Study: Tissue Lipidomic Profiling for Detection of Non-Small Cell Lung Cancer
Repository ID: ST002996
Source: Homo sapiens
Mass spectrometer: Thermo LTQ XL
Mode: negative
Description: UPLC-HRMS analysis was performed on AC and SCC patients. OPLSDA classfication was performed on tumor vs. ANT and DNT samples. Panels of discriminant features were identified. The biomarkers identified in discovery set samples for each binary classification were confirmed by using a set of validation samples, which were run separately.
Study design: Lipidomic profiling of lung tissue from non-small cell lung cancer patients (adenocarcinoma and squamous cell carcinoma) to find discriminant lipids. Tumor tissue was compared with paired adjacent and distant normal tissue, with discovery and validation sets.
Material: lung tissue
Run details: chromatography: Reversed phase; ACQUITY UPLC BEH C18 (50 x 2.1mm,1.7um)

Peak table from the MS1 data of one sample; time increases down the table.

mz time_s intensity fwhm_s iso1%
215.0317 124 5.8e4 7 -
381.2303 124 5.7e4 18 -
809.4970 124 5.7e4 7 -
177.0041 124 5.7e4 18 -
594.3953 124 4.9e4 8 -
483.3681 124 4.4e4 6 -
134.8737 124 3.9e4 7 -
445.3315 125 5.2e5 11 32
255.2323 125 4.9e5 12 19
500.2774 125 2.9e5 9 37
493.3892 125 2.7e5 11 35
478.2929 125 2.7e5 8 32
846.5121 125 2.4e5 12 54
462.2983 125 2.4e5 7 -
618.4133 125 2.3e5 9 45
403.2622 125 1.9e5 12 -
830.5169 125 1.8e5 15 49
802.4879 125 1.8e5 9 -
862.5075 125 1.7e5 12 50
311.1681 125 1.7e5 14 -
450.2982 125 1.6e5 8 -
552.4624 125 1.6e5 7 -
564.3719 125 1.5e5 9 -
814.5221 125 1.5e5 11 46
421.3316 125 1.5e5 9 -
644.4291 125 1.4e5 8 41
829.5054 125 1.3e5 8 -
590.3817 125 1.1e5 8 -
744.4806 125 1.1e5 6 43
489.3585 125 1.0e5 9 -
325.2743 125 1.0e5 9 -
362.2824 125 9.9e4 8 -
784.4771 125 9.9e4 9 -
818.4817 125 9.8e4 8 -
477.3034 125 9.4e4 23 -
634.4087 125 9.0e4 7 -
515.3500 125 8.8e4 8 -
458.3304 125 8.6e4 7 -
431.1121 125 8.5e4 9 -
479.3729 125 8.5e4 9 -
384.2571 125 8.3e4 9 -
351.2899 125 8.2e4 7 -
528.3086 125 8.1e4 7 -
473.3052 125 7.7e4 15 -
447.2880 125 7.5e4 9 -
509.3835 125 7.3e4 9 -
337.2049 125 7.0e4 21 -
423.2876 125 6.4e4 6 -
566.3458 125 6.3e4 31 -
368.3162 125 6.2e4 7 -
526.2925 125 5.6e4 6 -
820.5100 125 5.5e4 8 -
244.9443 125 4.8e4 14 -
786.4921 126 4.6e5 9 43
121.0028 126 4.4e5 132 -
770.4967 126 4.3e5 8 43
397.3316 126 4.2e5 7 20
449.3633 126 4.2e5 9 39
242.1754 126 3.6e5 8 -
812.5076 126 3.5e5 11 45
467.3732 126 3.3e5 9 -
331.2637 126 3.0e5 7 -
517.3887 126 2.5e5 11 -
519.4048 126 2.2e5 8 43
313.2744 126 2.2e5 9 -
325.1837 126 2.2e5 16 -
591.4620 126 2.2e5 11 50
794.4968 126 2.1e5 12 43
355.1577 126 2.0e5 14 29
419.2562 126 2.0e5 11 31
810.4921 126 1.8e5 12 56
465.3572 126 1.6e5 18 -
353.2691 126 1.6e5 11 26
435.3476 126 1.5e5 14 39
355.3210 126 1.5e5 7 -
297.2428 126 1.4e5 11 -
221.1538 126 1.3e5 13 -
628.3971 126 1.3e5 8 -
533.3834 126 1.3e5 7 -
433.1121 126 1.1e5 12 -
129.0542 126 9.8e4 147 -
371.2797 126 9.6e4 6 -
668.4293 126 9.2e4 5 -
730.4644 126 9.0e4 9 -
285.2064 126 7.9e4 16 -
838.5229 126 7.9e4 9 -
836.5092 126 7.9e4 8 -
329.2483 126 7.6e4 6 -
452.3457 126 7.6e4 14 -
565.4460 126 7.5e4 12 -
367.2844 126 7.3e4 20 -
356.2623 126 7.2e4 8 -
471.3475 126 6.9e4 7 -
236.0952 126 6.3e4 19 -
481.3313 126 6.2e4 9 -
1008.9236 126 6.2e4 12 -
432.1135 126 5.8e4 6 -
409.3318 126 5.7e4 9 -
874.5454 126 5.3e4 27 -
856.5334 126 5.3e4 18 -
471.3324 126 5.3e4 14 -
792.4799 126 5.1e4 8 -
267.1431 126 5.0e4 21 -
154.0132 126 4.7e4 17 -
243.1595 126 4.5e4 11 -
199.0964 126 4.4e4 8 -
421.2722 126 3.7e4 8 -
433.3314 128 4.9e5 7 24
593.4781 128 4.8e5 9 38
596.3925 128 4.4e5 12 38
383.3160 128 3.6e5 8 -
423.3474 128 2.7e5 11 28
181.0705 128 2.5e5 12 -
537.4151 128 1.7e5 9 52
573.4515 128 1.7e5 11 41
575.4675 128 1.6e5 9 42
311.2012 128 1.4e5 13 -
491.3734 128 1.3e5 11 38
411.3473 128 1.2e5 11 -
221.0237 128 1.2e5 36 -
509.3288 128 1.2e5 7 -
288.9345 128 1.1e5 19 -
463.3421 128 1.0e5 11 -
521.4204 128 9.8e4 7 -
321.2194 128 9.0e4 11 -
499.3791 128 8.9e4 9 -
835.5126 128 8.9e4 18 -
407.3158 128 6.0e4 20 -
640.3971 128 5.6e4 7 -
228.1596 128 5.1e4 12 -
117.0541 128 4.8e4 55 -
198.0397 128 3.7e4 17 -
139.0055 129 4.6e5 11 -
774.4921 129 4.6e5 6 51
768.4811 129 3.4e5 8 41
796.5123 129 2.7e5 9 42
459.3259 129 1.9e5 12 39
217.0474 129 1.4e5 23 -
462.3251 129 1.3e5 13 -
664.4554 129 1.2e5 6 -
743.3646 129 1.2e5 5 -
929.5786 129 1.0e5 5 -
622.4072 129 1.0e5 11 -
545.4200 129 9.6e4 18 -
304.9134 129 8.8e4 14 -
242.9427 129 8.3e4 20 -
563.4309 129 6.4e4 8 -
589.4459 129 6.2e4 9 -
297.1524 129 4.5e4 7 -
488.3402 130 3.0e5 7 24
367.2635 130 1.7e5 17 32
381.1732 130 1.7e5 12 -
327.2899 130 1.3e5 8 -
207.9989 130 1.3e5 212 -
733.3361 130 1.1e5 5 -
518.3921 130 9.1e4 11 -
456.1290 130 8.6e4 9 -
457.1280 130 8.5e4 7 -
453.1288 130 7.2e4 8 -
159.9742 130 5.7e4 21 -
152.0338 130 5.6e4 12 -
567.4624 130 5.5e4 11 -
393.2773 131 3.5e5 6 -
535.3991 131 1.4e5 14 -
148.0138 131 8.9e4 133 -
146.0345 131 8.4e4 63 -
136.8707 131 7.5e4 12 -
851.5075 131 7.4e4 20 -
252.0726 131 6.5e4 20 -
430.1130 131 6.1e4 13 -
219.0445 131 5.4e4 22 -
237.0256 132 1.1e5 25 -
953.5967 132 1.1e5 12 -
187.0058 132 8.2e4 22 -
653.3004 132 6.5e4 20 -
116.5773 132 5.4e4 8 -
193.0857 132 5.3e4 8 -
150.0011 132 5.3e4 5 -
227.1278 132 4.9e4 8 -
481.2978 133 4.8e5 8 33
174.8276 133 3.8e5 19 -
533.2904 133 3.3e5 13 -
116.3265 133 2.2e5 9 -
803.5072 133 2.1e5 15 56
961.6804 133 1.7e5 7 61
309.1736 133 1.4e5 15 -
216.0119 133 1.1e5 181 -
485.2928 133 9.6e4 9 -
196.9831 133 9.1e4 35 -
647.3824 133 8.9e4 5 -
931.6159 133 8.0e4 9 -
587.3577 133 6.7e4 15 -
139.9974 133 6.6e4 25 -
314.8821 133 6.3e4 13 -
109.0027 133 5.9e4 16 -
196.0096 133 5.5e4 16 -
182.0176 133 5.4e4 26 -
175.0248 133 5.2e4 39 -
178.8575 133 4.2e4 16 -
655.4204 135 2.5e5 8 62
176.8248 135 1.4e5 21 -
834.5482 135 1.1e5 13 -
785.4973 135 1.1e5 23 -
134.0457 135 9.8e4 12 -
473.2818 135 9.3e4 21 -
595.2617 135 7.3e4 8 -
617.3743 135 7.1e4 8 -
191.1066 135 6.2e4 54 -
183.9987 135 5.5e4 12 -
108.0187 135 5.2e4 18 -
166.0139 135 4.5e4 13 -
109.9980 135 4.2e4 20 -
126.0181 135 4.0e4 8 -
876.5575 135 3.8e4 12 -
112.0024 135 3.8e4 120 -
534.3562 136 3.5e5 12 31
558.3641 136 1.9e5 8 39
266.1508 136 1.4e5 20 -
135.9695 136 1.3e5 29 -
134.8931 136 1.1e5 11 -
146.9597 136 8.9e4 11 -
377.0848 136 6.7e4 26 -
131.0334 136 6.4e4 25 -
353.1996 136 6.2e4 7 -
149.0230 136 6.1e4 15 -
833.5358 136 4.8e4 16 -
123.0184 136 4.3e4 16 -
174.8596 136 4.2e4 12 -
231.0148 136 4.1e4 9 -
215.0315 136 4.1e4 12 -
141.0013 136 4.0e4 12 -
124.0025 136 2.7e4 43 -
967.5692 137 2.0e5 11 80
787.5120 137 1.3e5 8 -
341.2689 137 1.1e5 14 -
370.2780 137 1.0e5 7 -
455.2828 137 9.9e4 7 -
994.5877 137 9.1e4 12 68
187.0248 137 6.9e4 21 -
179.0196 137 4.4e4 12 -
209.0654 137 4.3e4 11 -
180.8581 137 4.1e4 16 -
300.0663 137 3.3e4 12 -
215.1278 137 3.0e4 41 -
158.9741 138 4.3e5 25 -
463.3097 138 2.0e5 9 -
533.1796 138 1.2e5 8 -
457.2251 138 8.5e4 11 -
395.2737 138 8.5e4 13 -
489.2883 138 8.1e4 4 -
473.2682 138 8.1e4 7 -
529.1805 138 7.9e4 8 -
513.2454 138 5.3e4 9 -
154.0131 138 5.2e4 22 -
551.2838 138 4.4e4 12 -
145.0855 138 4.2e4 39 -
163.0599 138 3.7e4 8 -
164.0703 138 3.7e4 41 -
723.5947 139 1.6e5 7 52
535.1799 139 1.5e5 9 -
532.1809 139 1.4e5 8 -
466.3260 139 1.1e5 8 -
641.1064 139 9.8e4 9 42
512.2429 139 7.9e4 9 -
534.1802 139 7.7e4 11 -
495.3013 139 7.3e4 16 -
501.3227 139 6.4e4 11 -
116.9193 139 6.4e4 12 -
537.1810 139 6.3e4 7 -
531.1795 139 5.7e4 6 -
231.9990 139 4.7e4 27 -
168.0037 139 4.5e4 18 -
127.9974 139 4.0e4 12 -
172.0503 139 4.0e4 50 -
162.0295 139 4.0e4 19 -
722.5978 139 4.0e4 6 -
279.2323 139 3.8e4 41 -
209.0093 139 3.1e4 40 -
454.3215 140 1.5e5 14 -
394.2802 140 6.8e4 13 -
298.0692 140 6.2e4 50 -
131.0698 140 6.1e4 95 -
143.0699 140 5.7e4 76 -
499.3072 140 5.3e4 9 -
815.5263 140 4.9e4 7 -
125.8981 140 3.9e4 9 -
177.0292 140 3.2e4 13 -
160.8405 142 1.1e5 13 -
550.2817 142 1.0e5 19 -
162.8377 142 1.0e5 19 -
518.1411 142 9.5e4 7 -
482.1641 142 4.3e4 7 -
540.2983 142 4.1e4 6 -
140.0338 142 3.8e4 18 -
475.3778 142 3.5e4 14 -
183.0034 142 3.1e4 38 -
136.0389 142 2.6e4 38 -
577.3736 143 2.1e5 12 32
551.3577 143 4.9e4 14 -
199.0964 143 3.7e4 21 -
197.8068 143 3.3e4 18 -
228.1596 143 3.2e4 34 -
199.0608 143 3.0e4 42 -
609.3604 143 3.0e4 18 -
212.8483 143 2.9e4 19 -
861.5668 143 2.9e4 8 -
425.3631 144 7.4e4 9 -
560.3707 144 4.0e4 12 -
859.5526 144 3.7e4 28 -
150.0010 144 3.7e4 16 -
451.3243 144 3.6e4 13 -
382.3318 144 3.3e4 6 -
832.5324 145 7.0e4 32 -
667.0615 145 3.7e4 38 -
902.5757 145 2.7e4 30 -
662.4393 146 6.1e4 18 -
629.3662 146 3.5e4 12 -
840.5383 146 2.7e4 28 -
219.0080 146 2.6e4 35 -
341.3054 147 2.5e5 8 27
512.3111 147 4.2e4 8 -
195.8540 147 3.1e4 38 -
159.0015 147 3.1e4 16 -
1027.6901 147 2.8e4 5 -
1074.9154 149 6.7e4 11 -
151.0386 149 4.7e4 93 -
223.1330 149 3.1e4 36 -
758.4969 150 1.1e5 9 37
858.5488 150 6.6e4 25 -
163.0387 150 2.8e4 8 -
472.3456 151 5.4e5 8 26
106.0394 151 3.3e4 36 -
482.3167 151 3.3e4 13 -
125.8986 151 3.2e4 27 -
304.9134 151 2.8e4 6 -
580.3614 152 3.5e5 20 34
407.1679 152 4.9e4 37 -
437.2668 152 3.3e4 16 -
608.4287 153 6.5e4 17 -
805.1750 153 4.6e4 7 76
582.4134 155 1.4e5 12 37
873.1630 155 4.4e4 10 58
789.4705 155 4.1e4 19 -
949.5274 155 3.1e4 31 -
144.9903 155 3.1e4 39 -
564.3878 155 2.6e4 13 -
666.4346 156 9.5e4 11 40
239.0273 156 3.8e4 37 -
891.5226 157 6.0e4 15 50
915.5230 157 4.3e4 32 -
518.3605 158 2.8e5 14 31
579.3598 158 7.4e4 10 -
226.8003 158 4.7e4 44 -
657.3761 159 1.4e5 11 36
606.3775 159 1.1e5 18 -
498.3618 159 3.6e4 7 -
177.0181 159 2.9e4 24 -
692.4499 159 2.7e4 14 -
683.3920 161 4.7e4 11 -
224.8944 161 3.1e4 26 -
607.3844 163 2.9e5 13 40
494.3605 163 1.2e5 12 33
130.0395 163 6.6e4 43 -
567.3660 163 4.0e4 12 -
669.3754 163 3.8e4 7 -
695.3915 163 3.6e4 10 -
617.3752 163 2.8e4 5 -
634.4447 164 1.2e5 12 37
210.9486 164 4.3e4 32 -
218.0098 164 3.6e4 36 -
522.3554 164 3.1e4 11 -
355.2848 165 3.7e4 10 -
213.9884 165 3.1e4 39 -
544.3761 166 1.4e5 13 44
636.3748 166 1.1e5 13 38
150.0011 166 3.0e4 19 -
327.2900 168 9.0e4 10 -
489.2520 168 7.7e4 10 42
481.2206 168 2.7e4 7 -
559.2157 169 1.9e5 10 33
1078.9058 169 5.7e4 7 -
573.3190 169 4.4e4 17 -
557.2376 169 3.6e4 8 -
222.8968 169 3.4e4 37 -
578.3124 169 3.1e4 12 -
156.0553 169 3.0e4 39 -
923.5046 170 1.7e5 23 53
1124.9116 170 1.7e5 12 21
121.0392 170 7.8e4 46 -
479.2233 170 6.7e4 8 -
646.4449 170 4.5e4 10 -
163.9068 170 3.0e4 27 -
120.0187 171 2.9e4 38 -
431.2467 171 2.8e4 11 -
256.9544 172 1.7e5 50 -
132.0552 172 3.7e4 53 -
197.9621 174 1.2e5 19 -
226.9776 174 3.5e4 6 -
144.0264 174 3.1e4 14 -
799.1405 175 2.0e5 5 68
